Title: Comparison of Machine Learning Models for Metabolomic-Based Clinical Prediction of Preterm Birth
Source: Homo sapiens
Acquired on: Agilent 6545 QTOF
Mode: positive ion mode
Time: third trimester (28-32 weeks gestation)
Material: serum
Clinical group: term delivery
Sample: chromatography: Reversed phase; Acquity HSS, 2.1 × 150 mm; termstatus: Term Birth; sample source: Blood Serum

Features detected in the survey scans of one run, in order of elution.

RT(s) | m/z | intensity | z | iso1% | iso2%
442 | 337.198 | 1.0e3 | - | - | -
442 | 142.976 | 9.2e2 | - | - | -
442 | 147.030 | 7.9e2 | - | - | -
442 | 256.085 | 7.0e2 | - | - | -
443 | 355.143 | 4.8e3 | 1 | 15 | -
443 | 355.209 | 3.4e3 | 1 | 19 | -
443 | 390.248 | 3.3e3 | 1 | 19 | -
443 | 125.986 | 3.1e3 | - | - | -
443 | 311.182 | 2.7e3 | 1 | 19 | -
443 | 169.053 | 2.5e3 | - | - | -
443 | 210.080 | 2.5e3 | - | - | -
443 | 216.097 | 2.0e3 | - | - | -
443 | 243.054 | 1.8e3 | - | - | -
443 | 90.976 | 1.5e3 | - | - | -
443 | 101.950 | 1.3e3 | - | - | -
443 | 221.162 | 1.2e3 | - | - | -
443 | 199.180 | 1.2e3 | - | - | -
443 | 226.052 | 1.1e3 | - | - | -
443 | 391.207 | 1.1e3 | - | - | -
443 | 521.324 | 1.0e3 | - | - | -
443 | 288.921 | 1.0e3 | - | - | -
443 | 305.027 | 8.5e2 | - | - | -
443 | 175.072 | 8.4e2 | - | - | -
443 | 340.178 | 8.2e2 | - | - | -
443 | 269.078 | 7.7e2 | - | - | -
443 | 231.097 | 7.5e2 | - | - | -
443 | 259.129 | 7.3e2 | - | - | -
443 | 177.007 | 7.2e2 | - | - | -
443 | 237.040 | 7.1e2 | - | - | -
443 | 299.151 | 7.1e2 | - | - | -
443 | 457.172 | 6.5e2 | - | - | -
443 | 411.177 | 6.4e2 | - | - | -
443 | 565.352 | 6.0e2 | - | - | -
443 | 69.994 | 1.3e3 | - | - | -
443 | 91.504 | 1.0e3 | - | - | -
443 | 220.934 | 1.0e3 | - | - | -
443 | 233.113 | 2.0e3 | - | - | -
443 | 400.169 | 8.3e2 | - | - | -
444 | 337.161 | 3.6e3 | 1 | 17 | -
444 | 158.153 | 1.3e3 | - | - | -
444 | 353.190 | 8.1e2 | - | - | -
444 | 263.161 | 1.3e3 | - | - | -
444 | 439.192 | 1.1e3 | - | - | -
444 | 205.143 | 1.1e3 | - | - | -
444 | 87.044 | 7.8e2 | - | - | -
444 | 170.083 | 2.3e3 | 2 | 21 | -
444 | 387.204 | 1.5e3 | 1 | 29 | -
444 | 402.168 | 1.5e3 | 1 | 24 | -
445 | 309.128 | 4.3e3 | 1 | 12 | -
445 | 315.163 | 1.4e3 | 2 | 31 | -
445 | 605.355 | 1.2e3 | - | - | -
445 | 231.125 | 9.1e2 | - | - | -
445 | 361.197 | 8.7e2 | - | - | -
445 | 296.255 | 8.6e2 | - | - | -
445 | 397.182 | 1.0e3 | - | - | -
445 | 230.247 | 1.0e3 | - | - | -
445 | 563.244 | 8.9e2 | - | - | -
445 | 273.107 | 6.0e2 | - | - | -
445 | 263.123 | 2.8e3 | 1 | 14 | -
445 | 278.173 | 1.1e3 | - | - | -
445 | 307.100 | 9.0e2 | - | - | -
446 | 367.171 | 3.9e3 | 1 | 21 | -
446 | 371.097 | 3.5e3 | 1 | 15 | -
446 | 318.166 | 8.5e2 | - | - | -
446 | 260.931 | 7.0e2 | - | - | -
446 | 623.228 | 6.5e2 | - | - | -
446 | 472.210 | 6.2e2 | - | - | -
446 | 248.117 | 2.8e3 | 2 | 23 | -
446 | 355.194 | 2.5e3 | 2 | 39 | -
446 | 190.001 | 1.8e3 | - | - | -
446 | 247.619 | 1.8e3 | - | - | -
446 | 183.069 | 1.8e3 | - | - | -
446 | 475.256 | 1.6e3 | 1 | 29 | -
446 | 349.705 | 1.5e3 | - | - | -
446 | 257.105 | 1.5e3 | - | - | -
446 | 357.192 | 1.3e3 | 2 | 41 | -
446 | 223.048 | 1.2e3 | - | - | -
446 | 359.182 | 8.6e2 | - | - | -
446 | 525.253 | 8.0e2 | - | - | -
446 | 511.232 | 7.9e2 | - | - | -
446 | 374.166 | 7.3e2 | 2 | 47 | -
446 | 296.185 | 6.8e2 | - | - | -
446 | 305.910 | 6.1e2 | - | - | -
446 | 283.127 | 6.0e2 | - | - | -
446 | 107.967 | 3.4e3 | - | - | -
446 | 230.143 | 3.2e3 | 2 | 35 | -
446 | 240.129 | 3.0e3 | 2 | 25 | -
446 | 356.194 | 1.9e3 | 2 | 46 | -
446 | 512.202 | 1.8e3 | - | - | -
446 | 405.077 | 1.6e3 | - | - | -
446 | 109.101 | 1.6e3 | - | - | -
446 | 325.092 | 1.5e3 | - | - | -
446 | 482.738 | 1.3e3 | 2 | 65 | -
446 | 243.941 | 1.2e3 | - | - | -
446 | 191.996 | 7.8e2 | - | - | -
446 | 385.720 | 7.6e2 | 2 | 43 | -
446 | 574.172 | 6.9e2 | - | - | -
447 | 481.274 | 4.3e3 | 1 | 22 | -
447 | 188.000 | 2.7e3 | - | - | -
447 | 388.087 | 2.5e3 | - | - | -
447 | 365.123 | 1.7e3 | - | - | -
447 | 488.225 | 1.4e3 | 1 | 24 | -
447 | 456.283 | 1.4e3 | 2 | 51 | -
447 | 350.218 | 1.2e3 | - | - | -
447 | 145.122 | 8.9e2 | - | - | -
447 | 376.183 | 8.6e2 | - | - | -
447 | 456.074 | 7.3e2 | - | - | -
447 | 231.143 | 6.8e2 | - | - | -
447 | 277.920 | 6.8e2 | - | - | -
447 | 179.069 | 6.5e2 | - | - | -
447 | 352.199 | 6.1e2 | - | - | -
447 | 349.204 | 4.7e3 | - | - | -
447 | 140.068 | 1.1e3 | - | - | -
447 | 606.238 | 8.8e2 | - | - | -
447 | 401.219 | 7.7e2 | - | - | -
447 | 367.125 | 7.6e2 | - | - | -
447 | 283.129 | 6.4e2 | - | - | -
447 | 259.137 | 6.1e2 | - | - | -
447 | 245.620 | 5.9e2 | - | - | -
447 | 276.156 | 2.7e3 | - | - | -
447 | 57.069 | 1.9e3 | - | - | -
447 | 366.181 | 1.4e3 | 2 | 33 | -
447 | 319.082 | 1.3e3 | - | - | -
447 | 373.663 | 1.2e3 | - | - | -
447 | 425.176 | 1.2e3 | 1 | 27 | -
447 | 321.083 | 9.6e2 | - | - | -
447 | 589.248 | 7.5e2 | - | - | -
447 | 436.264 | 6.0e2 | - | - | -
448 | 349.156 | 1.9e3 | - | - | -
448 | 287.131 | 6.1e2 | - | - | -
448 | 369.188 | 1.3e3 | - | - | -
448 | 364.116 | 8.5e2 | - | - | -
448 | 304.149 | 6.1e2 | - | - | -
449 | 313.096 | 8.8e2 | - | - | -
449 | 245.114 | 3.3e3 | - | - | -
449 | 310.200 | 2.1e3 | 1 | 19 | -
449 | 290.268 | 1.8e3 | - | - | -
449 | 289.140 | 1.5e3 | - | - | -
449 | 369.223 | 1.2e3 | - | - | -
449 | 129.057 | 7.9e2 | - | - | -
449 | 150.072 | 3.0e3 | 2 | 15 | -
449 | 392.728 | 2.3e3 | 2 | 59 | -
449 | 318.075 | 1.5e3 | - | - | -
449 | 211.168 | 1.0e3 | - | - | -
449 | 185.153 | 9.3e2 | - | - | -
449 | 112.990 | 7.1e2 | - | - | -
449 | 400.170 | 6.4e2 | - | - | -
449 | 333.185 | 6.4e2 | - | - | -
450 | 313.197 | 2.9e3 | 1 | 17 | -
450 | 409.182 | 2.8e3 | 1 | 19 | 10
450 | 292.189 | 1.4e3 | - | - | -
450 | 355.171 | 1.3e3 | - | - | -
450 | 417.159 | 7.0e2 | - | - | -
450 | 365.155 | 6.0e2 | - | - | -
450 | 331.187 | 6.0e2 | - | - | -
450 | 387.233 | 9.3e2 | - | - | -
450 | 359.202 | 8.8e2 | - | - | -
450 | 283.653 | 8.0e2 | - | - | -
450 | 150.091 | 6.2e2 | - | - | -
450 | 175.080 | 1.1e3 | - | - | -
450 | 155.106 | 8.1e2 | - | - | -
450 | 236.134 | 6.4e2 | - | - | -
451 | 251.124 | 4.6e3 | 1 | 14 | -
451 | 293.171 | 2.1e3 | - | - | -
451 | 172.028 | 2.1e3 | - | - | -
451 | 315.177 | 8.7e2 | - | - | -
451 | 385.182 | 6.2e2 | - | - | -
451 | 353.156 | 6.0e2 | - | - | -
451 | 263.161 | 4.6e3 | 1 | 14 | -
451 | 293.135 | 4.0e3 | 1 | 15 | -
451 | 259.128 | 1.4e3 | - | - | -
451 | 235.130 | 1.1e3 | - | - | -
451 | 261.145 | 8.7e2 | - | - | -
451 | 311.146 | 1.7e3 | 1 | 18 | -
451 | 163.112 | 9.3e2 | - | - | -
451 | 343.207 | 9.2e2 | - | - | -
451 | 365.192 | 6.7e2 | - | - | -
452 | 277.140 | 2.4e3 | 1 | 16 | -
452 | 211.130 | 1.9e3 | - | - | -
452 | 295.187 | 1.9e3 | - | - | -
452 | 217.120 | 1.5e3 | - | - | -
452 | 243.158 | 7.0e2 | - | - | -
452 | 179.104 | 6.2e2 | - | - | -
452 | 288.288 | 8.0e2 | - | - | -
452 | 403.229 | 7.9e2 | - | - | -
452 | 139.111 | 7.6e2 | - | - | -
453 | 233.105 | 1.9e3 | - | - | -
453 | 288.252 | 1.9e3 | 1 | 23 | -
453 | 321.164 | 1.6e3 | 2 | 35 | -
453 | 484.793 | 9.9e2 | - | - | -
453 | 528.819 | 7.8e2 | - | - | -
453 | 332.204 | 6.3e2 | - | - | -
453 | 275.162 | 6.0e2 | - | - | -
454 | 295.150 | 1.6e3 | - | - | -
454 | 447.255 | 8.0e2 | - | - | -
454 | 492.179 | 6.8e2 | - | - | -
454 | 402.247 | 1.6e3 | 1 | 34 | -
454 | 451.228 | 1.1e3 | - | - | -
454 | 113.963 | 8.7e2 | - | - | -
454 | 572.343 | 8.4e2 | - | - | -
454 | 102.091 | 7.7e2 | - | - | -
454 | 594.357 | 7.6e2 | 2 | 60 | -
454 | 206.151 | 2.1e3 | - | - | -
454 | 440.265 | 2.0e3 | 2 | 48 | -
454 | 484.291 | 1.9e3 | - | - | -
454 | 418.252 | 1.9e3 | 2 | 41 | -
454 | 212.088 | 1.6e3 | 2 | 23 | -
454 | 681.437 | 1.0e3 | 1 | 36 | -
454 | 374.226 | 9.0e2 | - | - | -
454 | 396.741 | 8.2e2 | - | - | -
454 | 219.101 | 7.3e2 | - | - | -
454 | 272.258 | 7.0e2 | - | - | -
454 | 469.172 | 6.7e2 | - | - | -
455 | 506.304 | 1.7e3 | - | - | -
455 | 232.600 | 1.3e3 | - | - | -
455 | 528.317 | 1.3e3 | 1 | 32 | -
455 | 550.331 | 1.1e3 | 2 | 69 | -
455 | 469.238 | 8.2e2 | - | - | -
455 | 769.489 | 7.0e2 | 1 | 42 | -
455 | 462.278 | 2.2e3 | 2 | 52 | -
455 | 410.288 | 1.1e3 | - | - | -
455 | 725.463 | 9.3e2 | - | - | -
455 | 637.411 | 8.0e2 | 1 | 39 | -
455 | 329.156 | 7.0e2 | - | - | -
456 | 259.093 | 2.9e3 | 1 | 14 | -
456 | 302.213 | 2.6e3 | 1 | 18 | -
456 | 219.135 | 6.8e2 | - | - | -
456 | 506.806 | 9.2e2 | - | - | -
456 | 396.239 | 1.7e3 | - | - | -
457 | 239.125 | 3.0e3 | 1 | 12 | -
457 | 148.562 | 9.4e2 | - | - | -
457 | 199.132 | 8.5e2 | - | - | -
457 | 405.250 | 6.0e2 | - | - | -
457 | 593.385 | 6.0e2 | - | - | -
458 | 457.202 | 6.1e2 | - | - | -
458 | 239.161 | 5.9e2 | - | - | -
458 | 301.140 | 9.2e2 | - | - | -
458 | 289.176 | 8.4e2 | - | - | -
458 | 281.135 | 2.2e3 | 1 | 14 | -
458 | 185.154 | 8.0e2 | - | - | -
459 | 304.283 | 6.5e2 | - | - | -
460 | 288.289 | 4.1e3 | 1 | 16 | -
460 | 132.003 | 1.7e3 | - | - | -
460 | 335.182 | 1.4e3 | - | - | -
460 | 133.557 | 7.7e2 | - | - | -
460 | 409.181 | 1.1e3 | - | - | -
460 | 172.169 | 9.0e2 | - | - | -
460 | 286.143 | 3.4e3 | 1 | 17 | -
461 | 249.109 | 6.6e2 | - | - | -
461 | 395.202 | 1.3e3 | - | - | -
461 | 98.096 | 4.6e3 | - | - | -
461 | 267.158 | 3.2e3 | 1 | 16 | -
461 | 203.088 | 1.0e3 | - | - | -
461 | 329.133 | 9.4e2 | - | - | -
461 | 198.148 | 6.6e2 | - | - | -
462 | 182.575 | 3.1e3 | 2 | 17 | -
462 | 315.215 | 2.4e3 | 1 | 16 | -
462 | 289.140 | 2.0e3 | 1 | 16 | -
462 | 203.103 | 1.7e3 | - | - | -
462 | 181.122 | 9.9e2 | - | - | -
463 | 268.188 | 1.7e3 | - | - | -
463 | 343.294 | 1.3e3 | - | - | -
463 | 206.118 | 1.2e3 | - | - | -
463 | 163.038 | 1.1e3 | - | - | -
463 | 411.197 | 9.0e2 | - | - | -
463 | 519.290 | 7.5e2 | - | - | -
463 | 241.176 | 7.0e2 | - | - | -
464 | 285.257 | 3.0e3 | 1 | 22 | -
464 | 253.140 | 3.6e3 | 1 | 12 | -
464 | 231.062 | 2.9e3 | 1 | 12 | -
464 | 297.130 | 1.6e3 | - | - | -
464 | 471.219 | 7.2e2 | - | - | -
465 | 164.077 | 7.5e2 | - | - | -
465 | 375.212 | 6.2e2 | - | - | -
465 | 304.283 | 3.9e3 | 1 | 19 | -
465 | 271.189 | 3.1e3 | 1 | 18 | -
465 | 289.200 | 2.9e3 | 1 | 19 | -
465 | 184.591 | 1.4e3 | - | - | -
465 | 333.165 | 1.0e3 | - | - | -
466 | 423.197 | 2.4e3 | - | - | -
466 | 68.993 | 1.5e3 | - | - | -
466 | 355.170 | 9.1e2 | - | - | -
466 | 429.246 | 6.6e2 | - | - | -
466 | 327.147 | 5.9e2 | - | - | -
466 | 180.101 | 7.3e2 | - | - | -
466 | 347.144 | 7.1e2 | - | - | -
467 | 441.207 | 6.4e2 | - | - | -
467 | 365.167 | 6.0e2 | - | - | -
467 | 302.267 | 3.4e3 | 1 | 16 | -
467 | 329.194 | 1.0e3 | - | - | -
468 | 263.161 | 3.0e3 | - | - | -
468 | 363.212 | 6.7e2 | - | - | -
468 | 255.167 | 4.7e3 | 1 | 10 | -
468 | 316.187 | 7.0e2 | - | - | -
469 | 172.169 | 1.9e3 | - | - | -
470 | 242.283 | 6.3e2 | - | - | -
470 | 255.065 | 1.3e3 | - | - | -
470 | 313.161 | 1.3e3 | - | - | -
470 | 283.151 | 1.1e3 | - | - | -
470 | 160.956 | 7.1e2 | - | - | -
470 | 89.507 | 1.9e3 | - | - | -
470 | 313.196 | 6.1e2 | - | - | -
471 | 383.202 | 6.0e2 | - | - | -
471 | 180.136 | 2.8e3 | 1 | 9 | -
471 | 281.171 | 1.8e3 | - | - | -
471 | 343.184 | 6.9e2 | - | - | -
471 | 119.067 | 6.1e2 | - | - | -
472 | 351.215 | 1.7e3 | 1 | 24 | -
472 | 461.272 | 6.8e2 | - | - | -
472 | 253.177 | 3.2e3 | 1 | 12 | -
472 | 250.114 | 1.1e3 | - | - | -
472 | 443.262 | 7.6e2 | - | - | -
472 | 214.085 | 6.1e2 | - | - | -
472 | 251.124 | 3.0e3 | 1 | 13 | -
472 | 391.208 | 2.5e3 | 1 | 26 | -
472 | 393.187 | 2.5e3 | 1 | 19 | -
473 | 411.197 | 4.0e3 | 1 | 18 | -
473 | 304.283 | 3.6e3 | 1 | 16 | -
473 | 247.166 | 1.3e3 | - | - | -
473 | 623.390 | 1.0e3 | - | - | -
473 | 200.164 | 8.7e2 | - | - | -
473 | 397.181 | 8.4e2 | - | - | -
473 | 257.173 | 7.0e2 | - | - | -
473 | 601.866 | 5.9e2 | - | - | -
474 | 228.268 | 3.5e3 | 1 | 15 | -
474 | 491.314 | 3.4e3 | - | - | -
474 | 535.339 | 2.4e3 | 1 | 23 | -
474 | 579.363 | 1.6e3 | 1 | 27 | -
474 | 101.950 | 1.4e3 | - | - | -
474 | 209.114 | 1.2e3 | - | - | -
474 | 341.192 | 6.5e2 | - | - | -
475 | 535.827 | 8.4e2 | - | - | -
475 | 579.853 | 7.0e2 | - | - | -
475 | 557.338 | 1.3e3 | 2 | 50 | -
475 | 322.200 | 2.0e3 | 1 | 19 | -
475 | 513.312 | 1.7e3 | 1 | 17 | -
475 | 295.150 | 1.2e3 | - | - | -
475 | 357.166 | 9.8e2 | - | - | -
475 | 601.364 | 9.6e2 | - | - | -
475 | 226.119 | 6.9e2 | - | - | -
476 | 447.290 | 4.8e3 | 1 | 19 | -
476 | 439.192 | 1.5e3 | 1 | 27 | -
476 | 492.318 | 7.2e2 | - | - | -
476 | 344.182 | 7.5e2 | - | - | -
476 | 238.180 | 7.7e2 | - | - | -
476 | 343.175 | 7.6e2 | - | - | -
476 | 583.253 | 6.0e2 | - | - | -
477 | 315.213 | 1.9e3 | - | - | -
477 | 469.788 | 7.8e2 | - | - | -
477 | 633.254 | 6.4e2 | - | - | -
477 | 413.136 | 6.1e2 | - | - | -
477 | 219.047 | 3.1e3 | 1 | 12 | -
477 | 328.151 | 2.8e3 | 1 | 20 | -
477 | 129.001 | 1.4e3 | - | - | -
477 | 459.067 | 1.1e3 | 1 | 25 | -
477 | 171.026 | 1.0e3 | - | - | -
478 | 150.016 | 3.0e3 | - | - | -
478 | 347.040 | 2.4e3 | 2 | 40 | -
478 | 179.014 | 2.2e3 | 2 | 32 | -
478 | 180.963 | 1.8e3 | - | - | -
478 | 175.024 | 1.0e3 | - | - | -
478 | 319.989 | 8.8e2 | - | - | -
478 | 513.814 | 8.2e2 | - | - | -
478 | 239.020 | 6.2e2 | - | - | -
478 | 359.239 | 2.6e3 | - | - | -
478 | 178.013 | 2.0e3 | 2 | 27 | -
478 | 345.202 | 1.9e3 | 1 | 20 | -
478 | 158.519 | 1.3e3 | 2 | 27 | -
478 | 235.130 | 1.2e3 | - | - | -
478 | 162.038 | 1.2e3 | - | - | -
478 | 180.012 | 1.1e3 | - | - | -
478 | 339.176 | 1.1e3 | - | - | -
478 | 150.513 | 1.1e3 | - | - | -
478 | 186.515 | 6.1e2 | - | - | -
478 | 236.073 | 9.5e2 | - | - | -
478 | 375.212 | 9.1e2 | - | - | -
478 | 491.801 | 8.8e2 | - | - | -
478 | 259.533 | 7.7e2 | - | - | -
478 | 312.156 | 7.0e2 | - | - | -
478 | 447.775 | 6.5e2 | - | - | -
479 | 249.109 | 7.6e2 | - | - | -
479 | 469.286 | 2.0e3 | - | - | -
479 | 321.107 | 1.3e3 | 2 | 36 | -
479 | 404.268 | 9.5e2 | - | - | -
479 | 687.369 | 7.0e2 | - | - | -
479 | 181.158 | 6.5e2 | - | - | -
479 | 326.231 | 6.4e2 | - | - | -
479 | 225.196 | 1.9e3 | 1 | 19 | -
479 | 289.176 | 1.3e3 | - | - | -
479 | 247.176 | 8.8e2 | - | - | -
479 | 292.188 | 7.2e2 | - | - | -
480 | 402.247 | 1.3e3 | - | - | -
480 | 298.200 | 9.8e2 | - | - | -
480 | 791.417 | 1.0e3 | 1 | 45 | -
480 | 423.178 | 8.9e2 | - | - | -
480 | 286.273 | 2.9e3 | 1 | 16 | -
480 | 125.986 | 2.9e3 | - | - | -
480 | 379.171 | 9.7e2 | - | - | -
481 | 172.169 | 3.4e3 | 1 | 12 | -
481 | 425.260 | 1.3e3 | 2 | 47 | -
